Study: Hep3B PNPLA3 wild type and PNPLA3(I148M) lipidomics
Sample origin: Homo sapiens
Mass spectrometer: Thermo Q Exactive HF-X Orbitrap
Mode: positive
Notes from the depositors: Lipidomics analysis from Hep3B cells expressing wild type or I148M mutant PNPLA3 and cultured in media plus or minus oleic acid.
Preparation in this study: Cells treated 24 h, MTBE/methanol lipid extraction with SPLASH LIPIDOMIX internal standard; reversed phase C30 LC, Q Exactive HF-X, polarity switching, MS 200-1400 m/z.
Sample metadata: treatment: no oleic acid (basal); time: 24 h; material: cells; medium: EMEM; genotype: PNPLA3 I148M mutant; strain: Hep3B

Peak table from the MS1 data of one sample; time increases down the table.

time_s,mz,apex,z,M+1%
1112,1452.9906,5.4e5,-,-
1112,383.3305,5.3e6,1,25
1112,992.7697,1.7e6,1,88
1112,1449.9781,1.3e6,1,87
1112,830.6980,1.0e6,1,61
1112,1471.9561,8.5e5,1,92
1112,878.7249,5.2e5,-,-
1112,914.7805,5.1e5,1,69
1113,1428.9895,2.0e6,1,89
1113,1350.3711,7.8e5,1,132
1113,234.0971,7.7e5,-,-
1113,367.3357,7.4e5,1,26
1115,764.6758,2.9e6,1,53
1115,658.6468,1.8e6,1,45
1115,680.7034,1.3e6,1,45
1115,769.6308,8.6e5,1,51
1115,743.6136,5.9e5,-,-
1119,916.7385,4.2e6,1,76
1119,846.6962,2.1e6,1,54
1119,921.6941,9.1e5,-,-
1119,1373.9474,7.9e5,-,-
1119,1364.9590,6.7e5,1,87
1120,1390.9744,4.0e6,1,75
1120,722.7126,2.8e6,1,50
1120,716.6303,8.8e5,-,-
1120,942.7541,6.3e6,1,72
1120,872.7113,2.9e6,1,60
1120,1455.0054,1.9e6,1,99
1120,947.7098,1.3e6,1,66
1120,1517.0207,1.2e6,1,90
1120,890.7228,9.7e5,1,69
1120,642.6550,5.0e5,-,-
1122,384.3244,6.3e5,1,37
1122,1374.9511,4.9e5,-,-
1123,369.3512,4.0e6,1,28
1123,795.6466,1.0e6,1,69
1123,941.8033,7.9e5,-,-
1123,737.5835,6.1e5,1,54
1124,871.6779,5.6e6,1,42
1124,1421.9411,1.3e6,1,86
1124,730.6156,7.9e5,-,-
1124,731.6156,6.7e5,1,66
1124,295.2265,6.6e5,-,-
1124,735.5699,5.3e5,-,-
1125,790.6915,4.4e6,1,55
1125,861.6364,2.4e6,1,64
1125,1399.9634,2.4e6,1,73
1125,887.6512,2.0e6,1,63
1125,896.7353,1.0e6,1,49
1125,726.6595,8.2e5,1,68
1125,495.4405,7.9e5,-,-
1125,663.5708,7.8e5,1,41
1125,1519.0353,7.1e5,-,-
1125,922.7553,7.0e5,1,53
1126,980.7695,7.4e5,-,-
1126,757.6289,5.5e5,1,52
1127,752.6760,1.8e6,1,55
1127,954.7535,1.5e6,1,67
1127,967.8187,1.4e6,-,-
1127,981.7715,8.1e5,-,-
1127,1447.9562,2.0e6,1,84
1127,914.6711,8.8e5,-,-
1128,1493.0209,5.4e6,1,98
1128,573.4869,7.9e5,1,50
1128,776.7483,5.6e5,1,61
1129,367.3356,1.5e6,1,23
1129,787.6694,7.1e5,-,-
1129,750.7329,5.1e5,1,44
1130,1425.9784,4.2e6,1,83
1130,897.6935,3.8e6,1,55
1130,1424.3923,8.0e5,1,130
1130,922.7245,5.0e5,-,-
1131,858.6939,1.2e6,1,58
1131,913.6679,1.1e6,-,-
1131,1476.9940,6.7e5,-,-
1131,828.7093,6.1e5,-,-
1131,893.7921,5.9e5,-,-
1131,948.7658,4.9e5,1,63
1132,973.7253,1.2e6,1,71
1132,1405.9932,1.1e6,1,51
1133,923.7090,2.1e6,1,63
1133,682.6144,5.9e5,-,-
1134,947.7101,3.1e6,1,65
1134,995.7856,1.8e6,1,55
1134,804.7107,1.4e6,-,-
1134,963.6834,1.0e6,1,64
1134,939.6830,8.1e5,1,62
1134,800.6863,4.9e5,-,-
1135,1451.9937,4.0e6,1,82
1135,1473.9707,2.1e6,1,92
1135,1404.9893,1.3e6,-,-
1135,599.5028,1.0e6,1,42
1135,968.8232,8.8e5,1,55
1135,680.6910,8.0e5,-,-
1135,1482.0253,5.2e5,-,-
1136,778.6913,2.0e6,1,61
1136,650.6807,6.8e5,-,-
1137,854.7230,2.4e6,1,64
1137,1414.9813,7.1e5,-,-
1137,1020.8008,6.6e5,-,-
1138,1431.0054,3.5e6,1,91
1138,942.8077,8.9e5,1,69
1139,821.6625,2.5e6,1,63
1139,930.7545,1.1e6,1,63
1139,837.6372,8.9e5,1,50
1139,1481.0190,5.9e5,-,-
1140,847.6772,3.0e6,1,63
1140,956.7695,1.4e6,1,78
1140,896.7109,1.2e6,-,-
1140,866.7783,6.0e5,-,-
1140,940.8809,5.5e5,1,50
1140,868.7869,5.1e5,-,-
1141,790.6917,3.6e6,1,52
1141,873.6914,2.9e6,1,62
1141,949.7235,1.3e6,-,-
1141,863.6509,1.1e6,1,49
1141,795.6462,8.0e5,-,-
1141,916.7954,6.7e5,-,-
1141,1439.9941,5.3e5,-,-
1142,1495.0361,5.2e6,1,91
1142,1498.0489,7.7e5,-,-
1142,692.6910,6.0e5,1,66
1143,1457.0207,4.4e6,1,84
1143,367.3356,2.0e6,1,33
1143,1520.0402,6.3e5,-,-
1143,814.6395,9.9e5,-,-
1144,798.6651,3.3e6,1,30
1144,521.4561,2.8e6,1,39
1144,787.6218,2.4e6,1,65
1144,822.7165,2.0e6,1,52
1144,885.6958,1.3e6,-,-
1144,911.7084,8.5e5,-,-
1144,808.7378,7.1e5,-,-
1144,682.6145,6.3e5,-,-
1144,965.6968,5.6e5,1,64
1144,940.7949,4.9e5,-,-
1145,854.7227,6.9e6,1,54
1145,745.6293,3.4e6,1,39
1145,495.4404,3.0e6,1,36
1145,383.3304,2.2e6,-,-
1145,999.7413,2.0e6,1,57
1145,493.4247,1.7e6,1,43
1145,1021.7965,1.6e6,1,71
1145,467.4090,1.5e6,1,28
1145,523.4719,1.4e6,1,47
1145,688.6247,1.1e6,1,44
1145,761.6030,1.0e6,1,78
1145,859.6778,9.7e5,-,-
1145,1366.9735,8.5e5,1,103
1145,1015.7146,8.2e5,1,66
1145,1498.4065,7.7e5,1,114
1145,802.7647,6.6e5,1,43
1145,750.6957,5.8e5,-,-
1146,794.7130,7.0e6,1,23
1146,906.7540,6.2e6,1,63
1146,1392.9896,2.9e6,-,-
1146,520.5086,2.1e6,1,44
1146,1024.7956,1.0e6,1,94
1146,724.6808,6.1e5,-,-
1147,973.7252,6.2e6,1,66
1147,989.6983,2.7e6,1,81
1147,1483.0352,9.2e5,1,109
1147,778.7623,9.1e5,-,-
1147,623.5028,7.2e5,1,39
1147,849.7362,6.9e5,-,-
1147,912.7124,5.4e5,-,-
1148,804.7780,1.1e6,1,55
1148,1521.0496,5.9e5,-,-
1148,764.7487,4.9e5,-,-
1149,1393.9936,2.4e6,1,46
1149,1423.9586,7.4e5,1,92
1150,823.6781,4.3e6,1,59
1150,1401.9787,1.6e6,1,106
1150,547.4716,1.5e6,1,42
1150,839.6524,1.4e6,1,47
1150,1046.8163,1.1e6,1,79
1150,805.7139,1.1e6,-,-
1150,874.7488,9.7e5,1,48
1151,797.6619,5.9e6,-,-
1151,892.7382,5.5e6,1,59
1151,813.6362,1.8e6,-,-
1151,518.4927,5.9e5,-,-
1151,330.2634,5.5e5,-,-
1151,909.7634,5.4e5,-,-
1151,1427.9935,4.7e6,1,97
1151,932.7694,3.5e6,1,65
1151,1449.9722,1.9e6,1,105
1151,848.7332,1.1e6,-,-
1151,519.4407,7.7e5,-,-
1151,573.4872,7.5e5,-,-
1152,873.6929,5.3e6,1,61
1152,847.6770,3.9e6,1,64
1152,889.6675,1.8e6,1,62
1152,863.6506,1.1e6,1,53
1152,761.5867,1.0e6,-,-
1152,898.7542,8.8e5,-,-
1154,546.2845,6.8e5,-,-
1154,902.8169,4.9e5,-,-
1155,601.5184,2.3e6,1,55
1156,1454.0092,4.8e6,1,98
1156,1475.9857,2.3e6,1,88
1156,754.6913,2.1e6,1,57
1156,724.6813,1.2e6,-,-
1156,578.5214,5.6e5,-,-
1157,936.7429,3.0e6,1,84
1157,664.6960,3.0e6,1,44
1157,901.6460,2.7e6,1,72
1157,781.6132,1.6e6,1,52
1157,713.5500,1.5e6,1,34
1157,603.4408,1.2e6,1,53
1157,659.5065,1.0e6,-,-
1157,739.5679,8.5e5,1,69
1157,591.4401,8.0e5,-,-
1157,441.2987,8.0e5,-,-
1157,727.5655,7.9e5,-,-
1157,577.4244,7.7e5,1,38
1157,698.6647,7.7e5,-,-
1157,455.3150,6.9e5,-,-
1157,523.3776,6.8e5,-,-
1157,237.1119,5.5e5,-,-
1158,976.7443,3.1e6,-,-
1158,830.7236,2.6e6,1,62
1158,535.3773,1.4e6,1,35
1158,671.5033,1.4e6,-,-
1158,399.2519,1.3e6,-,-
1158,1250.1349,1.3e6,1,88
1158,1744.4053,1.3e6,-,-
1158,1267.1535,1.1e6,1,95
1158,467.3152,8.5e5,-,-
1158,982.7838,8.5e5,1,82
1158,645.4879,8.4e5,1,66
1158,509.3622,6.5e5,-,-
1158,991.7139,1.9e6,1,65
1158,383.3305,1.8e6,-,-
1158,958.7852,1.5e6,1,84
1158,214.4780,9.3e5,-,-
1158,1026.8118,8.0e5,1,75
1158,1230.1673,6.3e5,-,-
1159,949.7250,6.0e6,1,67
1159,965.6994,2.7e6,1,60
1159,1001.7535,1.2e6,1,61
1159,1572.4275,6.0e5,1,136
1159,861.6940,5.9e5,1,73
1160,856.7386,5.2e6,1,61
1160,975.7405,4.1e6,-,-
1160,1000.7983,1.6e6,1,55
1160,977.7472,1.0e6,-,-
1160,1407.0039,7.8e5,-,-
1160,1017.7300,6.1e5,-,-
1161,1022.8163,3.1e6,1,98
1161,813.6839,1.1e6,-,-
1161,1222.1058,7.0e5,1,76
1161,1565.4102,6.5e5,-,-
1161,900.7604,5.5e5,-,-
1162,1433.0210,2.9e6,1,76
1163,928.7363,7.8e5,-,-
1163,649.5183,7.4e5,-,-
1163,1006.8686,6.9e5,-,-
1163,834.6148,6.0e5,-,-
1163,716.6300,6.0e5,-,-
1163,223.9354,5.3e5,-,-
1163,724.5142,5.0e5,-,-
1164,549.4871,4.9e6,1,32
1164,924.7673,4.7e6,1,46
1164,950.7787,4.2e6,1,75
1164,1459.0357,4.1e6,1,109
1164,1497.0512,3.7e6,1,93
1164,785.6622,2.1e6,1,55
1164,535.4716,1.0e6,-,-
1164,1777.4355,9.8e5,1,71
1164,408.3679,7.9e5,-,-
1164,1408.0073,7.7e5,-,-
1164,1803.4494,7.5e5,-,-
1164,509.4558,7.1e5,-,-
1164,256.2631,6.6e5,-,-
1164,495.4406,6.6e5,-,-
1164,424.3626,6.1e5,-,-
1164,760.6699,6.1e5,-,-
1164,801.6370,5.9e5,-,-
1164,1480.0225,5.7e5,1,106
1165,889.6672,5.6e6,1,51
1165,523.4716,3.9e6,1,33
1165,851.7084,2.0e6,1,42
1165,1745.4577,1.7e6,1,112
1165,1771.4758,1.7e6,1,140
1165,595.4714,1.6e6,-,-
1165,937.8012,1.1e6,-,-
1165,624.5060,1.1e6,-,-
1165,878.7299,1.1e6,-,-
1165,1751.4173,1.0e6,-,-
1165,886.9788,1.0e6,-,-
1165,282.2789,9.9e5,-,-
1165,1721.4547,9.3e5,-,-
1165,1797.4889,8.3e5,1,139
1165,861.3004,8.2e5,-,-
1165,981.8606,7.6e5,-,-
1165,887.9713,6.6e5,-,-
1165,246.2424,6.4e5,-,-
1165,223.6842,5.9e5,-,-
1165,1001.9044,5.0e5,-,-
1166,623.5022,1.6e6,-,-
1166,551.5015,1.1e6,-,-
1166,621.4876,1.1e6,-,-
1166,804.7799,9.9e5,-,-
1166,468.3889,9.2e5,-,-
1166,223.6905,6.0e5,-,-
1166,601.4719,5.2e5,-,-
1166,519.4403,5.0e5,-,-
1166,982.7840,1.2e6,1,53
1166,902.6301,8.8e5,-,-
1166,778.7638,7.8e5,1,66
1166,313.1429,6.9e5,-,-
1167,246.1011,1.4e6,-,-
1167,798.6665,6.5e5,-,-
1167,561.4869,5.4e5,-,-
1168,1048.8334,6.1e5,1,86
1168,862.7485,5.6e5,-,-
1169,1022.8158,3.6e6,1,83
1169,967.7141,2.6e6,1,63
1169,837.6929,1.4e6,1,70
1169,1485.0515,1.3e6,1,103
1169,1002.8115,1.3e6,1,72
1169,679.6342,7.2e5,-,-
1169,1378.9822,6.0e5,-,-
1170,883.7577,6.6e6,-,-
1170,941.6991,5.3e6,1,59
1170,976.7952,2.8e6,1,47
1170,1565.4124,2.3e6,1,111
1170,811.6773,1.7e6,1,62
1170,1001.7559,1.2e6,1,61
1170,1548.3872,1.2e6,1,102
1170,1368.9883,1.1e6,1,72
1170,647.5025,5.7e5,-,-
1170,912.6604,5.2e5,-,-
1171,1397.0122,1.3e6,1,39
1171,887.7089,1.1e6,-,-
1171,963.8167,8.9e5,-,-
1172,856.7385,4.8e6,1,73
1172,968.9145,2.4e6,1,75
1172,951.8835,1.8e6,1,77
1172,931.9148,8.1e5,1,68
1172,391.2835,5.7e5,-,-
1173,1010.8171,1.3e6,1,55
1173,975.7416,8.4e5,1,80
1173,338.3413,8.4e5,-,-
1173,863.7091,7.4e5,-,-
1173,1650.4444,6.6e5,-,-
1173,211.1327,5.8e5,-,-
1173,827.6514,5.3e5,-,-
1173,1395.0060,3.1e6,1,89
1173,984.8019,2.2e6,1,63
1173,1403.9948,1.4e6,1,67
1173,1451.9910,1.0e6,-,-
1173,1648.4445,1.0e6,-,-
1173,888.7138,9.2e5,-,-
1173,856.7946,7.1e5,-,-
1174,1370.9972,4.9e5,-,-
1175,1422.0245,5.7e6,1,51
1175,1430.0095,2.2e6,1,80
1175,977.7546,2.1e6,1,78
1175,1250.1363,1.5e6,1,70
1175,969.8351,1.2e6,1,81
1175,993.7293,1.0e6,1,64
1175,1267.1581,1.0e6,1,100
1175,1478.0055,8.5e5,1,114
1176,891.6834,4.8e6,1,58
1176,917.6985,3.7e6,1,68
1176,926.7808,3.3e6,1,56
1176,952.7967,2.6e6,1,60
1176,865.6681,2.5e6,1,61
1176,597.4873,1.4e6,1,42
1176,419.3151,1.3e6,-,-
1176,901.7692,1.2e6,-,-
1176,1452.9956,1.1e6,-,-
1176,929.7471,8.6e5,-,-
1176,599.5024,7.9e5,1,61
1176,878.3137,7.3e5,-,-
1176,651.5340,7.0e5,-,-
1176,864.7133,5.6e5,-,-
1176,400.3207,4.9e5,-,-
1177,1456.0228,1.7e6,1,119
1177,938.8147,1.4e6,-,-
1177,1724.4765,1.2e6,-,-
1177,760.6728,8.8e5,-,-
1177,879.7418,8.1e5,-,-
1177,1749.4901,7.6e5,1,119
1177,370.3546,7.6e5,-,-
1177,571.4701,7.6e5,-,-
1177,1698.4623,7.5e5,-,-
1177,854.7303,6.3e5,-,-
1177,1425.9741,5.8e5,-,-
1177,1729.4343,5.2e5,-,-
1178,958.7848,2.3e6,1,74
1178,625.5184,8.8e5,-,-
1178,1775.5010,7.5e5,-,-
1178,645.6290,5.9e5,-,-
1178,420.3317,5.1e5,-,-
1179,944.7169,1.0e6,-,-
1179,940.7437,8.2e5,-,-
1179,979.8127,6.3e5,-,-
